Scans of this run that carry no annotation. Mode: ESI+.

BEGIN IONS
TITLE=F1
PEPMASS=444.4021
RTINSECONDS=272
444.402 100
427.377 26
409.372 11
311.295 9
174.144 6
426.390 5
409.350 4
185.112 4
129.053 4
59.065 3
377.345 3
111.047 3
267.267 2
426.320 2
END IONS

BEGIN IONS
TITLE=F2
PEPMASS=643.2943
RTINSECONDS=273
643.291 100
626.416 46
119.085 8
120.088 2
506.352 2
625.414 2
358.274 1
365.139 1
385.295 1
505.351 1
492.335 1
506.324 1
488.350 1
491.338 1
END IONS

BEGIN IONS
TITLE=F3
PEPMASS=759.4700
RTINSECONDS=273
741.523 100
219.173 78
701.429 78
524.283 67
184.071 57
701.502 30
742.437 29
742.478 26
600.465 23
468.204 23
217.156 20
618.508 19
185.086 18
369.297 17
END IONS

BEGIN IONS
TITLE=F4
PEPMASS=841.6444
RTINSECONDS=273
841.647 100
413.266 20
451.374 18
184.072 13
823.578 3
656.563 3
767.444 2
823.656 1
655.557 1
784.437 1
END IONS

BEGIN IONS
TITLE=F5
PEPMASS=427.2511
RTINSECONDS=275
427.249 100
179.000 18
164.982 13
247.064 9
88.111 5
410.397 5
409.361 5
261.080 3
392.355 3
344.982 3
410.341 2
163.146 2
180.982 2
149.129 1
END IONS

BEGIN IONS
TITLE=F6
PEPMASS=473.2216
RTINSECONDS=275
417.160 100
473.222 49
361.096 12
147.020 10
361.194 7
305.033 5
165.030 4
229.002 4
147.117 3
210.991 3
417.257 2
305.132 2
159.019 1
117.009 1
END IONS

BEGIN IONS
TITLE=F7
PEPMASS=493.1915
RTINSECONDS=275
493.193 100
223.051 22
102.129 19
476.312 7
103.129 5
159.078 5
287.024 5
271.202 4
437.124 4
364.172 3
205.041 3
279.109 3
103.089 2
241.058 2
END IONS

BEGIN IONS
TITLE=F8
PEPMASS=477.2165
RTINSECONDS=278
417.161 100
335.176 47
361.097 30
279.114 22
305.034 15
271.205 14
223.052 13
215.143 8
477.220 7
243.178 4
213.161 3
59.064 3
159.081 3
205.038 2
END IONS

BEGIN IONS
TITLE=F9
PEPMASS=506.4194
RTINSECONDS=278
506.414 100
88.111 54
433.258 16
433.157 15
489.301 15
377.093 14
489.198 10
433.145 8
489.335 8
489.225 7
59.063 7
321.027 6
241.060 5
377.186 5
END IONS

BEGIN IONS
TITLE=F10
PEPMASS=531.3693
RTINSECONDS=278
531.372 100
88.113 64
89.117 9
59.065 7
465.376 6
89.073 4
471.338 4
432.400 3
380.348 3
149.033 2
229.144 2
496.391 2
496.411 2
END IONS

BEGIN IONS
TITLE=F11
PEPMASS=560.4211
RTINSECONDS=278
525.420 100
88.113 93
313.274 53
543.196 37
543.341 37
525.444 36
501.324 36
543.287 28
287.152 27
461.405 17
370.381 15
118.039 9
397.331 8
283.273 7
END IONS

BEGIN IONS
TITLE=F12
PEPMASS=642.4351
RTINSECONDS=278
625.323 100
625.410 22
642.440 17
513.195 11
569.260 10
512.198 9
568.254 5
119.085 4
624.313 3
511.204 3
457.143 2
511.181 2
456.124 2
385.293 2
END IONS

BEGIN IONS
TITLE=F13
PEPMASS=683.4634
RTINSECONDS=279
623.319 100
511.192 19
622.312 18
567.251 18
510.190 10
643.295 8
566.253 7
683.468 6
621.317 4
336.181 3
455.132 3
454.126 3
509.189 3
337.183 2
END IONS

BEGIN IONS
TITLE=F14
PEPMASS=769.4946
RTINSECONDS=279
311.257 100
361.275 48
725.338 33
752.559 11
628.526 8
184.077 7
269.230 7
683.282 7
751.554 7
628.482 5
751.486 5
149.088 4
751.511 4
654.550 3
END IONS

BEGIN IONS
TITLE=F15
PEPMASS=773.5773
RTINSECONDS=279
773.574 100
590.510 19
714.504 18
219.174 6
184.072 2
153.136 2
756.476 2
191.140 2
568.540 1
755.544 1
756.514 1
643.308 1
313.274 1
771.098 1
END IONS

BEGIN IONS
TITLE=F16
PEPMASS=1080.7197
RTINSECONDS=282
621.307 100
460.414 59
1080.719 51
638.338 36
425.379 8
565.242 8
509.185 5
191.178 2
622.312 2
285.257 2
135.114 1
149.131 1
407.371 1
217.195 1
END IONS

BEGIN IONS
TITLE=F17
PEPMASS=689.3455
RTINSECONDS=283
689.348 100
69.046 10
629.323 8
184.074 2
621.317 2
628.325 1
185.080 1
327.194 1
621.293 1
END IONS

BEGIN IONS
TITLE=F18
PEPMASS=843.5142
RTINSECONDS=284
843.508 100
385.275 54
361.273 46
825.521 8
184.071 4
506.230 3
269.224 2
458.246 2
783.469 2
311.241 2
507.233 2
825.593 1
271.238 1
293.230 1
END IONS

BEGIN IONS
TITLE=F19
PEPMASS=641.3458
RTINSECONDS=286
624.320 100
641.346 21
512.193 14
568.258 14
511.191 9
567.254 5
623.317 4
455.129 3
456.132 2
510.189 2
337.184 2
336.181 2
280.119 1
272.208 1
END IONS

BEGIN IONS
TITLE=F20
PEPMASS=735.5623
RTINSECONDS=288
735.567 100
184.073 12
617.182 4
622.310 3
677.495 3
576.499 3
594.516 1
115.087 1
616.182 1
550.485 1
717.541 1
240.230 1
717.561 1
677.523 1
END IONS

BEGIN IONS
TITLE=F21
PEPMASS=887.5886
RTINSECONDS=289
387.291 100
388.294 98
385.275 81
386.278 81
870.538 68
852.525 23
698.526 7
834.512 3
END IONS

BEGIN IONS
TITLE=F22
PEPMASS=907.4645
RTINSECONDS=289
503.192 100
505.204 84
849.587 17
523.223 10
849.617 9
521.212 8
822.567 6
647.514 6
890.554 6
763.501 5
889.570 4
389.302 4
831.584 3
822.595 3
END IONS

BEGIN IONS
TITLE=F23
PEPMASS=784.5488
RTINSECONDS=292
784.559 100
766.572 27
643.529 22
184.072 7
625.520 7
726.510 4
339.290 2
726.331 2
357.300 1
599.503 1
375.253 1
384.333 1
366.327 1
601.521 1
END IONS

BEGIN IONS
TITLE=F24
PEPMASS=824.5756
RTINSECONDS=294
824.581 100
325.271 16
806.570 13
385.273 12
184.074 8
807.524 7
765.495 3
789.512 1
739.438 1
551.501 1
748.548 1
361.279 1
807.608 1
765.535 1
END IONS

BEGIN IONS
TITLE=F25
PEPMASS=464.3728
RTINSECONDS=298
464.374 100
423.322 47
74.098 42
446.398 14
447.423 9
447.350 7
149.025 7
423.366 5
419.302 4
165.043 3
417.312 3
171.133 3
149.021 3
177.086 2
END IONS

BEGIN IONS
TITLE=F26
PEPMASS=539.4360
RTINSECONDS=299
522.412 100
539.443 65
191.106 21
252.124 18
149.096 13
208.131 11
206.114 8
234.112 7
189.088 5
235.097 5
261.114 5
487.377 4
521.428 4
163.106 4
END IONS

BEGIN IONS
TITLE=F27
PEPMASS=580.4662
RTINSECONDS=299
580.467 100
301.142 26
302.147 23
413.309 6
59.062 4
184.073 2
104.104 1
545.404 1
545.488 1
563.491 1
562.488 1
563.392 1
429.311 1
END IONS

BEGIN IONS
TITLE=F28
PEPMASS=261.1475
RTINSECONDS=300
98.976 100
141.003 37
158.995 31
139.996 22
99.983 13
220.061 13
220.087 13
160.037 11
159.040 11
201.069 8
160.015 7
140.007 7
160.003 4
END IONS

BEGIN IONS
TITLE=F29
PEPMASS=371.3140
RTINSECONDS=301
59.063 100
129.054 51
354.359 25
166.950 19
259.186 19
111.043 18
241.178 13
88.114 12
268.975 10
147.065 10
313.293 9
159.132 8
55.057 8
371.310 8
END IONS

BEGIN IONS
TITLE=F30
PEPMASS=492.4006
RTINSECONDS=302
492.405 100
102.128 86
475.290 20
475.319 18
363.170 18
419.242 14
307.114 11
391.280 11
59.064 9
363.186 7
419.223 7
149.025 6
475.264 5
101.110 4
END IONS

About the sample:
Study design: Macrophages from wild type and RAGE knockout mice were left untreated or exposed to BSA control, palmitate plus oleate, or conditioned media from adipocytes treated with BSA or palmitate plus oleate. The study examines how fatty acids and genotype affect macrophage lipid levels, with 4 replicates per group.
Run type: pooled QC
Method: QTOF positive mode
Study: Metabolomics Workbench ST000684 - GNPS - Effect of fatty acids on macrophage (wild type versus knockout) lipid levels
